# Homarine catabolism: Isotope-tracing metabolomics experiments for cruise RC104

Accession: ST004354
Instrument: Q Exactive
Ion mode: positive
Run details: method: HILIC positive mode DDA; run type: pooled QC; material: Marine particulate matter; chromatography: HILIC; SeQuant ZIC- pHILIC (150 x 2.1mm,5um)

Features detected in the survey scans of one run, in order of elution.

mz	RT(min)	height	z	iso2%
283.129	7.37	4.2e4	-	-
94.546	7.37	3.3e4	-	-
84.058	7.37	3.3e4	-	-
229.121	7.37	2.1e4	-	-
338.160	7.37	1.9e4	-	-
251.102	7.37	1.7e4	-	-
206.046	7.37	1.2e4	-	-
232.129	7.37	9.2e3	-	-
151.144	7.39	2.2e4	-	-
85.051	7.39	1.8e4	-	-
133.099	7.39	1.6e4	-	-
77.073	7.39	1.5e4	-	-
150.112	7.39	1.4e4	-	-
89.080	7.39	9.5e3	-	-
126.103	7.39	9.3e3	-	-
157.028	7.39	8.6e3	-	-
170.129	7.39	8.1e3	-	-
222.020	7.39	7.9e3	-	-
222.112	7.39	7.7e3	-	-
340.155	7.42	2.3e4	-	-
165.063	7.42	1.1e4	-	-
195.122	7.42	1.0e4	-	-
212.074	7.42	8.1e3	-	-
219.989	7.42	8.0e3	-	-
311.140	7.42	7.5e3	-	-
286.141	7.44	3.5e4	-	-
113.048	7.44	2.3e4	-	-
226.107	7.44	1.4e4	-	-
116.058	7.44	1.3e4	-	-
60.058	7.44	1.0e4	-	-
226.936	7.44	1.0e4	-	-
153.051	7.44	9.1e3	-	-
208.097	7.44	8.8e3	-	-
277.151	7.46	9.8e3	-	-
158.096	7.46	9.1e3	-	-
271.997	7.46	8.2e3	-	-
284.132	7.46	8.1e3	-	-
62.982	7.48	4.7e4	-	-
119.083	7.48	4.6e4	-	-
287.151	7.48	2.3e4	-	-
